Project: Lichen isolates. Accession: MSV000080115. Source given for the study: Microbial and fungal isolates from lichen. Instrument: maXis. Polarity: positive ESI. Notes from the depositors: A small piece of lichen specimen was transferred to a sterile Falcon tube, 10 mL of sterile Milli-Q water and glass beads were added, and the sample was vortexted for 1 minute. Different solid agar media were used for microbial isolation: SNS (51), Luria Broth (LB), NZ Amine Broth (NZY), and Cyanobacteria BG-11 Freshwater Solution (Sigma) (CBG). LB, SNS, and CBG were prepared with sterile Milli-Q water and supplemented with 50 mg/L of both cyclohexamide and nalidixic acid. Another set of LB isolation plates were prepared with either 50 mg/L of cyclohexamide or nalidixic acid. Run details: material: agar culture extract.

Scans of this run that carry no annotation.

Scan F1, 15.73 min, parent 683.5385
m/z 652.9230 80 / 596.1346 82 / 569.0485 89 / 518.3229 100 / 366.7437 82 / 287.1411 85 / 273.1302 98 / 238.1069 80 / 227.1262 85 / 170.0939 78

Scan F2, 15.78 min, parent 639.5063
m/z 636.4690 78 / 588.6595 73 / 586.1609 72 / 554.2943 86 / 553.2827 82 / 426.7159 72 / 199.0980 100 / 186.0915 72 / 171.0579 99 / 158.9701 70

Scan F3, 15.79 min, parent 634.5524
m/z 574.3486 66 / 374.2360 64 / 367.2083 66 / 348.8035 62 / 333.2364 62 / 293.1579 64 / 287.1407 69 / 226.9455 100 / 199.0927 62 / 133.0845 59

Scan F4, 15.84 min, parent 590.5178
m/z 587.2988 74 / 498.9111 68 / 345.9030 71 / 231.1805 68 / 230.1166 68 / 173.1074 65 / 173.0731 71 / 167.1064 88 / 158.9701 78 / 155.0698 100

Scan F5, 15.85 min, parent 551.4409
m/z 548.3325 73 / 483.8026 61 / 473.9081 64 / 465.2441 80 / 425.2126 98 / 383.0739 71 / 311.2893 61 / 309.3016 69 / 171.0570 100 / 155.0750 71

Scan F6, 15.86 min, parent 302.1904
m/z 285.2490 75 / 282.2486 67 / 245.0824 71 / 244.1797 84 / 229.1427 76 / 209.0975 76 / 158.1984 76 / 136.1628 91 / 124.1593 98 / 68.0092 100

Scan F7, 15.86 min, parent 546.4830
m/z 543.3898 88 / 535.8403 68 / 529.3714 100 / 495.4681 69 / 479.2738 88 / 465.2491 75 / 404.2425 75 / 259.1078 72 / 187.2174 69 / 181.1004 71

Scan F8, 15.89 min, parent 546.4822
m/z 475.1392 74 / 417.7525 87 / 367.1211 71 / 298.9109 74 / 281.0895 68 / 236.2648 78 / 165.0956 70 / 135.1174 84 / 133.0824 72 / 127.0439 100

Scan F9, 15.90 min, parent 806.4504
m/z 797.3203 52 / 711.7853 49 / 711.2883 63 / 677.2792 58 / 625.2444 71 / 539.2135 59 / 453.1714 72 / 368.1465 42 / 367.1369 100 / 299.1131 53

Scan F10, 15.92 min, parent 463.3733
m/z 461.3326 89 / 411.2000 61 / 377.1897 94 / 339.1476 57 / 337.1670 74 / 247.8281 65 / 216.0901 76 / 215.0937 100 / 211.1511 57 / 198.9157 65

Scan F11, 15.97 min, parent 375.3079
m/z 322.7305 63 / 317.1878 72 / 297.1311 100 / 258.8578 75 / 253.7631 84 / 238.9121 67 / 107.0769 86

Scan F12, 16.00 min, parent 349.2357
m/z 347.1805 75 / 324.0792 79 / 317.2404 74 / 232.1829 74 / 225.8881 81 / 214.2189 95 / 194.1115 70 / 176.8930 100 / 169.0904 95 / 129.9962 77

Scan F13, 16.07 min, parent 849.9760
m/z 797.3202 64 / 754.2839 50 / 711.2723 49 / 625.2603 49 / 539.2173 100 / 471.1814 72 / 453.1552 49 / 367.1273 47 / 362.9160 50 / 281.0931 93

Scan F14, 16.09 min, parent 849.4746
m/z 797.3207 62 / 763.8145 56 / 763.3169 54 / 711.7905 72 / 711.2853 73 / 539.2067 62 / 453.1677 68 / 385.1441 77 / 367.1381 100 / 281.0976 67

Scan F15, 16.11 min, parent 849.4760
m/z 846.8746 78 / 815.3182 61 / 797.8226 60 / 711.2822 62 / 643.2596 70 / 625.2562 76 / 557.2180 74 / 539.2113 100 / 453.1741 85 / 367.1375 83

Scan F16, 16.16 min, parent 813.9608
m/z 810.8672 100 / 762.3149 77 / 747.2299 72 / 668.7751 65 / 632.2638 65 / 625.3004 62 / 540.2284 63 / 339.9869 62 / 327.1529 63 / 299.1129 68

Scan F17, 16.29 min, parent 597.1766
m/z 535.9321 100 / 442.9045 90 / 422.3655 96 / 395.0937 88 / 390.2980 84 / 390.0582 92 / 281.0960 90 / 270.2123 86 / 226.9517 90 / 213.0673 100

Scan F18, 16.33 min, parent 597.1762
m/z 595.4203 91 / 595.3782 100 / 594.3880 90 / 546.6694 68 / 448.2016 58 / 420.3187 60 / 362.9193 65 / 305.1119 62 / 267.1198 61 / 105.0988 73

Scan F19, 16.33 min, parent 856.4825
m/z 804.8276 87 / 797.3143 100 / 770.3123 76 / 761.8115 80 / 718.8022 85 / 718.2926 71 / 557.2251 96 / 504.2196 69 / 467.1935 78 / 367.1320 81

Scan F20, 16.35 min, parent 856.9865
m/z 727.3016 84 / 718.2817 100 / 639.2471 68 / 625.2461 69 / 557.2092 87 / 539.2359 87 / 453.1638 76 / 385.1369 82 / 368.1588 66 / 367.1401 92

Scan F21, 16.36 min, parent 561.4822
m/z 559.2823 100 / 559.2302 88 / 552.1741 78 / 521.0265 85 / 472.7343 76 / 455.3633 80 / 426.7285 95 / 403.7725 90 / 378.2742 86 / 300.1162 75

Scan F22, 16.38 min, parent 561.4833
m/z 559.3654 100 / 559.1277 82 / 543.3835 62 / 541.3627 63 / 536.7559 61 / 523.2947 58 / 488.0083 76 / 432.2089 72 / 173.0767 63 / 158.9749 68

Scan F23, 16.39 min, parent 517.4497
m/z 503.0306 90 / 487.3007 84 / 473.2960 81 / 464.2601 100 / 451.1549 81 / 319.2213 86 / 304.9132 83 / 235.1275 76 / 209.7651 79 / 173.1359 93

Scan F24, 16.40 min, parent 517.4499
m/z 501.3670 100 / 497.0050 97 / 483.4248 91 / 463.1844 88 / 345.1810 84 / 325.2086 86 / 309.1327 81 / 189.1689 86 / 102.0645 91 / 95.0884 86

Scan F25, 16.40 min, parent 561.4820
m/z 558.4479 82 / 543.3139 84 / 522.6893 89 / 506.2316 82 / 455.3453 79 / 417.2918 100 / 401.2322 95 / 364.8889 98 / 226.9421 80 / 203.8778 86

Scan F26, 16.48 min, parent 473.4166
m/z 471.3410 100 / 465.1089 77 / 423.8213 66 / 419.0330 66 / 410.9974 90 / 405.1639 63 / 359.9177 82 / 348.9214 68 / 339.2348 69 / 266.0888 79

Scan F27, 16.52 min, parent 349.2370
m/z 347.2565 67 / 347.2152 91 / 331.1431 100 / 310.2151 71 / 309.0174 76 / 308.8495 84 / 307.2183 74 / 221.0981 81 / 212.0688 76 / 188.0157 72

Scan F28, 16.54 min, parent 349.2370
m/z 347.2215 84 / 347.1955 91 / 347.0249 64 / 327.2144 100 / 308.1712 64 / 291.9831 82 / 252.0535 85 / 216.0623 75 / 200.8937 75 / 148.9697 69

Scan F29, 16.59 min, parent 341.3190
m/z 333.1086 85 / 321.3225 88 / 305.9635 85 / 298.0504 100 / 281.2788 76 / 270.2116 83 / 200.8851 88 / 174.0746 79 / 163.9591 76 / 123.0371 76

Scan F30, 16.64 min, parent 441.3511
m/z 424.3633 69 / 376.3158 69 / 369.7181 75 / 359.3487 73 / 345.4107 100 / 294.9392 68 / 265.9628 71 / 232.1072 73 / 219.1730 76 / 115.0198 68

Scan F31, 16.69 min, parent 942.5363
m/z 940.3972 67 / 847.8311 64 / 804.3499 76 / 763.2934 72 / 725.2991 64 / 675.3135 100 / 643.2491 62 / 625.2400 75 / 467.1913 73 / 453.1757 73

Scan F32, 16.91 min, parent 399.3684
m/z 382.3022 92 / 315.3010 100 / 302.1397 79 / 301.1373 92 / 283.2285 98 / 265.2039 90 / 253.2431 90 / 231.1440 85 / 185.9991 77 / 44.9233 81

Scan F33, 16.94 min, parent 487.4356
m/z 485.1115 100 / 484.2225 8 / 479.4476 9 / 453.2889 8 / 427.0821 8 / 417.0203 7 / 361.7790 8 / 358.3537 8 / 165.1262 7 / 158.1057 8

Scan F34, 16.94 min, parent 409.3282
m/z 382.2132 54 / 371.1610 100 / 369.1599 54 / 333.2620 62 / 313.2233 59 / 310.2137 57 / 220.1761 52 / 157.1038 53 / 153.0887 57 / 142.1703 49

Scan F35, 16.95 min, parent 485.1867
m/z 485.1827 83 / 483.2339 78 / 482.3076 100 / 453.3276 75 / 387.1945 78 / 363.2914 78 / 350.2851 77 / 303.8101 80 / 243.9444 75 / 237.8123 77

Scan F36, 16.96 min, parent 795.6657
m/z 723.5303 71 / 704.5558 69 / 677.4576 76 / 612.8937 76 / 455.3171 74 / 330.2284 69 / 287.2424 95 / 244.1704 76 / 226.9477 100 / 155.1073 86

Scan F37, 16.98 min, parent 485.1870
m/z 472.0906 78 / 453.2855 75 / 437.9642 80 / 419.1371 83 / 295.0734 78 / 245.7373 100 / 234.8539 75 / 227.2009 77 / 159.1135 75 / 135.0297 77

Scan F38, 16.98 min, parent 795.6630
m/z 793.7311 76 / 793.6246 80 / 416.3304 100 / 384.2632 81 / 377.2885 76 / 371.1670 78 / 325.2063 85 / 180.0869 74 / 171.1234 76 / 79.9797 83

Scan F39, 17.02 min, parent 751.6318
m/z 703.9318 75 / 598.9655 89 / 597.3738 74 / 595.1723 75 / 451.3377 91 / 441.2933 77 / 372.2138 94 / 350.7914 100 / 261.1426 77 / 234.1982 87

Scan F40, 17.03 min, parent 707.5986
m/z 705.6066 100 / 705.4499 80 / 705.3317 93 / 642.5541 80 / 633.9514 93 / 482.2101 93 / 355.2784 80 / 308.9199 84 / 154.0530 93 / 137.1095 95

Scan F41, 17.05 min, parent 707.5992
m/z 705.2631 89 / 584.4136 68 / 557.9460 66 / 480.4898 65 / 432.8265 65 / 375.2032 70 / 355.2841 100 / 349.2908 65 / 138.1040 65 / 115.0157 65

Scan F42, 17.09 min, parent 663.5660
m/z 661.9419 91 / 661.3550 87 / 573.6266 91 / 374.3050 100 / 275.3278 97 / 239.1622 81 / 226.9518 97 / 177.1323 98 / 173.0832 94 / 66.9126 84

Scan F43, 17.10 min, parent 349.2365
m/z 347.3051 38 / 339.8535 36 / 335.2917 100 / 308.1172 38 / 287.8372 35 / 265.9772 42 / 261.8807 41 / 212.1975 40 / 106.0091 49 / 73.0819 43

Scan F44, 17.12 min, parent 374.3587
m/z 370.2710 69 / 355.6776 78 / 330.2508 68 / 329.0367 63 / 285.1220 66 / 259.9549 100 / 242.8418 66 / 224.0386 68 / 168.0525 63 / 108.1343 93

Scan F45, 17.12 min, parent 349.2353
m/z 335.2906 100 / 305.2695 24 / 263.2414 17 / 233.9706 17 / 220.8181 28 / 181.1705 24 / 161.0982 17 / 153.1261 26 / 123.1195 17 / 105.0665 17

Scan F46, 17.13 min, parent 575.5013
m/z 518.3469 68 / 439.1444 100 / 427.8654 81 / 347.1825 73 / 326.1154 66 / 168.9955 68 / 161.0173 97 / 142.9216 70 / 127.1512 68 / 121.0787 66

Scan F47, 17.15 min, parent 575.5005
m/z 573.3574 55 / 557.2928 57 / 489.4965 59 / 320.8597 77 / 307.1839 62 / 226.9466 100 / 203.9067 73 / 173.0787 54 / 149.0186 58 / 137.1025 84

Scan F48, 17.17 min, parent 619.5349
m/z 615.0724 81 / 583.3169 100 / 572.0331 83 / 553.5731 90 / 539.3004 83 / 464.0808 80 / 424.2201 80 / 378.3166 86 / 295.1069 80 / 287.9507 80

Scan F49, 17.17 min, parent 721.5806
m/z 719.2939 78 / 499.2000 64 / 485.3266 65 / 374.3015 65 / 299.1152 65 / 271.2339 73 / 265.9695 65 / 214.0735 71 / 195.0557 100 / 158.9651 70

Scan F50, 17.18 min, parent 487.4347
m/z 468.2963 86 / 409.4065 90 / 406.0389 94 / 373.2357 85 / 357.3635 98 / 349.1642 85 / 273.1864 94 / 185.1127 96 / 137.1304 100 / 133.1098 90

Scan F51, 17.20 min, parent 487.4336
m/z 485.4037 66 / 485.3398 71 / 485.2651 65 / 349.9875 100 / 301.2827 65 / 275.1062 65 / 257.2624 77 / 229.2088 69 / 181.9985 68 / 136.0512 65

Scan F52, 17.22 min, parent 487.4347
m/z 485.2628 100 / 482.3453 40 / 464.4066 39 / 336.0871 38 / 294.9291 36 / 235.1218 40 / 156.0702 43 / 154.0603 42 / 137.0255 44 / 121.1001 42

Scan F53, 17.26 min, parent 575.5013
m/z 573.4023 95 / 543.3671 82 / 173.0754 100

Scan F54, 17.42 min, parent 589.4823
m/z 532.5796 78 / 341.1565 100 / 338.2477 78 / 315.1642 80 / 312.2576 96 / 306.1390 82 / 280.2730 95 / 226.9454 84 / 159.1814 82 / 95.0869 82

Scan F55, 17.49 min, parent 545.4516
m/z 543.4670 87 / 543.3419 82 / 542.3274 82 / 527.4469 82 / 526.3916 82 / 487.3588 82 / 238.8997 80 / 181.0841 91 / 173.0786 78 / 121.0980 100

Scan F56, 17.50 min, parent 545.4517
m/z 485.1508 52 / 448.0916 54 / 371.2541 62 / 311.2579 46 / 307.2184 46 / 243.1602 66 / 215.1375 48 / 186.1239 100 / 129.0517 64 / 123.0814 58

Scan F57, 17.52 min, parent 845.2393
m/z 709.8889 41 / 674.6821 40 / 555.2668 40 / 431.2787 47 / 355.3119 65 / 353.2029 41 / 311.2574 39 / 309.1364 45 / 277.8417 45 / 226.9491 100

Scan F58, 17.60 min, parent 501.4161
m/z 499.3750 43 / 499.3337 55 / 479.8258 48 / 470.0542 57 / 455.4048 43 / 396.9185 42 / 363.2978 47 / 268.1318 45 / 226.9512 100 / 158.9648 67

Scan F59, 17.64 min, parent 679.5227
m/z 677.4485 100 / 677.4037 83 / 634.6575 24 / 621.7482 26 / 537.4713 25 / 401.2293 56 / 371.1621 25 / 309.7596 26 / 301.1737 24 / 259.8831 24

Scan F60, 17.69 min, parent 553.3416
m/z 551.3981 100 / 551.3026 33 / 550.6304 27 / 550.3005 39 / 506.8734 27 / 475.8854 26 / 455.3111 28 / 420.1843 46 / 287.1957 35 / 147.1176 25

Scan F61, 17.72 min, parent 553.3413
m/z 551.4017 100 / 550.4052 18 / 540.7855 20 / 511.6791 15 / 420.1756 15 / 419.1815 23 / 287.1920 51 / 217.1167 17 / 186.1243 16 / 117.9563 16

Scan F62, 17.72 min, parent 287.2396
m/z 262.2408 55 / 245.2415 44 / 244.2342 100 / 243.2306 82 / 199.9278 42 / 191.1729 38 / 149.1305 45 / 147.1104 45 / 125.1302 43 / 111.1160 38

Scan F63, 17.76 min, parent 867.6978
m/z 866.0607 70 / 865.3411 71 / 863.6350 100 / 762.0037 75 / 632.0336 78 / 553.2708 97 / 550.0856 91 / 262.1502 67 / 226.9567 75 / 217.1097 67

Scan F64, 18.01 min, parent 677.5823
m/z 675.6430 97 / 658.4192 75 / 642.4161 74 / 620.3932 75 / 530.3334 86 / 392.2849 82 / 220.1636 100 / 217.1066 85 / 147.0448 83 / 115.0709 77

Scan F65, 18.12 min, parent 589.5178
m/z 587.5451 100 / 587.3887 95 / 587.2808 65 / 531.6123 67 / 504.3026 66 / 365.2267 65 / 281.9129 65 / 191.8220 66 / 173.0779 81 / 166.0860 76

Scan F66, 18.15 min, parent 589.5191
m/z 587.5357 100 / 587.3726 90 / 336.3046 58 / 254.1361 70 / 228.9909 59 / 201.0511 58 / 197.1227 58 / 192.0728 58 / 173.0791 85 / 113.0239 59

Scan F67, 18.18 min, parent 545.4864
m/z 543.3797 100 / 515.4652 50 / 500.0122 45 / 447.2397 50 / 422.2123 43 / 304.9265 43 / 197.9059 50 / 173.0770 51 / 165.1255 45 / 129.9845 42

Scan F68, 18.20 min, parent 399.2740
m/z 397.3144 66 / 397.2820 62 / 397.1878 100 / 357.0728 65 / 353.9808 76 / 326.1493 62 / 302.1529 63 / 272.8974 63 / 238.8159 62 / 183.1301 59

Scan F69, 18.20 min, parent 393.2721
m/z 391.2358 78 / 364.3147 100 / 363.9274 75 / 347.3323 68 / 303.1570 68 / 219.8772 59 / 208.1854 66 / 197.1314 59 / 193.1558 63 / 153.0143 85

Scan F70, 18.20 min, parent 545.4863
m/z 533.1143 72 / 477.7525 71 / 471.2886 64 / 467.1974 65 / 399.2171 100 / 394.2739 64 / 307.1167 67 / 270.9709 67 / 173.0773 77 / 171.1538 63

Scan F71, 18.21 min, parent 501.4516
m/z 499.3572 81 / 437.2345 66 / 412.0351 91 / 399.2190 100 / 386.8718 81 / 369.0581 97 / 243.1132 63 / 217.1032 66 / 210.1051 89 / 145.1009 70

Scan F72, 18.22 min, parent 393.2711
m/z 391.2830 69 / 391.2431 86 / 390.2927 68 / 362.8195 75 / 337.1487 72 / 335.2439 100 / 314.9470 89 / 282.9332 77 / 265.9622 80 / 149.0240 69

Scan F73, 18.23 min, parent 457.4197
m/z 455.3553 43 / 455.3099 100 / 339.2495 48 / 329.1284 46 / 319.3631 55 / 230.8924 45 / 181.1237 55 / 179.1471 75 / 171.0132 49 / 119.0846 57

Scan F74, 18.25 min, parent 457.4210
m/z 455.3234 100 / 455.2595 59 / 441.0628 42 / 374.9704 36 / 316.1771 40 / 277.2144 46 / 189.0208 41 / 181.9521 36 / 173.0936 36 / 144.0768 36

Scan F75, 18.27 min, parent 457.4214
m/z 455.3084 100 / 451.7929 17 / 399.1733 17 / 314.1422 17 / 270.8824 17 / 250.2711 17 / 210.1685 19 / 187.0941 17 / 158.0326 20 / 143.1182 18

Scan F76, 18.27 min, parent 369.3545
m/z 367.1463 91 / 340.1996 78 / 328.6952 93 / 301.9660 90 / 288.2877 100 / 261.0517 83 / 239.0866 81 / 217.1031 91 / 163.1598 80 / 130.1616 88

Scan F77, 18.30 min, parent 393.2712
m/z 391.3626 74 / 391.2406 100 / 382.7060 82 / 303.0009 80 / 267.9815 100 / 226.8218 68 / 199.2129 65 / 170.9897 86 / 159.1202 77 / 107.0847 85

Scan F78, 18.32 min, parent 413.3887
m/z 411.3031 30 / 392.2176 29 / 371.1693 100 / 328.3020 36 / 320.8871 31 / 279.9583 27 / 261.1353 27 / 221.2693 47 / 213.1711 34 / 191.0264 34

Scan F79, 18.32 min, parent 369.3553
m/z 356.0700 54 / 355.0701 100 / 299.0767 69 / 299.0302 39 / 298.8478 49 / 295.0513 46 / 215.1370 44 / 175.0684 45 / 167.0565 39 / 160.0329 38

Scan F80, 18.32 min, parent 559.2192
m/z 557.3575 100 / 541.4916 36 / 457.3089 38 / 450.1700 41 / 384.1559 38 / 354.0593 33 / 290.1932 34 / 233.1691 33 / 204.1561 34 / 137.1020 38

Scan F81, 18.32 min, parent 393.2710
m/z 391.2234 89 / 391.0872 87 / 295.2086 87 / 283.2413 98 / 251.1282 87 / 249.1798 89 / 236.1782 83 / 215.1078 94 / 195.1162 100 / 56.9003 91

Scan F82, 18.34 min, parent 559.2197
m/z 557.4268 43 / 557.3595 100 / 556.4256 45 / 556.3397 40 / 538.5281 40 / 285.0366 40 / 260.7083 47 / 250.1425 40 / 207.0244 41 / 142.9661 40

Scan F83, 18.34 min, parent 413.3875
m/z 411.2564 60 / 402.1099 63 / 370.7863 71 / 357.1411 58 / 349.1801 100 / 331.1141 63 / 302.9288 56 / 299.2579 67 / 211.2089 58 / 210.9978 56

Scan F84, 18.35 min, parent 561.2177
m/z 559.3828 45 / 559.1307 100 / 558.3573 6 / 547.7021 3 / 510.0092 3 / 499.6531 3 / 426.7567 3 / 353.9289 3 / 253.9783 3 / 112.1163 3

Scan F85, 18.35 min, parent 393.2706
m/z 391.2798 91 / 385.8201 94 / 332.2631 83 / 311.1517 89 / 301.0854 87 / 286.9955 78 / 230.1435 93 / 211.2031 81 / 189.1636 89 / 159.1180 100

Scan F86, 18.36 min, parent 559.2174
m/z 557.6528 21 / 557.4310 26 / 557.3575 100 / 557.2619 22 / 555.8754 26 / 555.3683 35 / 543.4061 21 / 538.0101 21 / 390.0096 21 / 165.0388 21

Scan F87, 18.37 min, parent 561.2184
m/z 559.3769 51 / 559.1318 100 / 558.4492 6 / 558.3613 6 / 486.1278 6 / 336.2577 6 / 311.2389 6 / 293.1946 5 / 173.0833 5 / 140.0304 5

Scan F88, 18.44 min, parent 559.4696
m/z 557.3610 51 / 556.4855 18 / 541.3553 19 / 473.2865 18 / 428.1135 24 / 347.0540 20 / 335.2838 18 / 200.9498 19 / 173.0779 100 / 130.1593 20

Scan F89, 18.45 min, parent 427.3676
m/z 425.3024 100 / 415.8775 86 / 407.2897 67 / 385.1784 66 / 312.7433 69 / 291.9758 70 / 288.8826 86 / 280.1514 67 / 257.9387 95 / 185.0228 72

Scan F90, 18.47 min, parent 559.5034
m/z 559.4990 18 / 557.3628 54 / 301.2115 31 / 288.9368 16 / 238.2718 16 / 230.2457 17 / 217.1060 17 / 202.0940 16 / 175.1263 17 / 173.0771 100

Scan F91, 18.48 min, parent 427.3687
m/z 425.1661 69 / 407.3218 68 / 405.0556 76 / 393.1916 67 / 343.1313 100 / 271.8199 75 / 257.2902 71 / 226.9567 72 / 210.9886 65 / 200.8877 72

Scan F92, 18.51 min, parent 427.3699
m/z 392.3401 86 / 385.2140 84 / 370.1270 90 / 339.9099 100 / 310.9056 98 / 306.6915 86 / 295.7939 88 / 269.8616 84 / 226.9556 90 / 142.1842 90

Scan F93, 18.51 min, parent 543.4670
m/z 541.4207 85 / 540.4043 58 / 540.3252 60 / 520.4166 62 / 511.3354 64 / 323.1516 68 / 283.2482 56 / 217.1062 100 / 168.0851 55 / 132.9879 65

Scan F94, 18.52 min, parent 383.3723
m/z 381.1521 100 / 299.1577 62 / 291.2760 64 / 289.2010 77 / 283.2047 66 / 237.1612 69 / 223.1385 66 / 207.1043 83 / 187.1487 64 / 165.1258 70

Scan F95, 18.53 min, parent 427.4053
m/z 425.3271 59 / 418.7894 55 / 399.8423 62 / 289.9057 60 / 262.1015 61 / 175.1424 55 / 173.0786 100 / 171.0083 61 / 157.0462 65 / 51.9020 68

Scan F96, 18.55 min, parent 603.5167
m/z 601.4297 85 / 584.4608 58 / 576.1619 60 / 341.0156 64 / 321.2122 57 / 273.7928 58 / 215.1403 63 / 173.0777 100 / 155.0870 59 / 118.0987 71

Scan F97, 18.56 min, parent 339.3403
m/z 337.2585 79 / 337.1414 100 / 322.2185 80 / 301.1482 86 / 278.1798 71 / 265.8650 88 / 233.2270 73 / 205.1984 80 / 194.1141 80 / 135.0799 75

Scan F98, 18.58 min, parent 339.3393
m/z 337.3093 62 / 337.2508 75 / 337.2253 62 / 337.1444 100 / 297.1230 48 / 239.1541 48 / 212.0016 52 / 186.9906 49 / 135.1145 52 / 93.0711 67

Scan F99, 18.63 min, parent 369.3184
m/z 349.3302 78 / 336.9949 75 / 309.2090 76 / 307.1721 75 / 301.2072 100 / 283.2577 70 / 261.1318 71 / 160.1384 82 / 149.1322 75 / 79.9223 73

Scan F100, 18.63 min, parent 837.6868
m/z 455.3118 100 / 421.3621 58 / 420.2924 62 / 360.0835 67 / 317.0587 68 / 301.2135 57 / 250.1711 84 / 177.0461 61 / 173.0798 81 / 82.9574 62
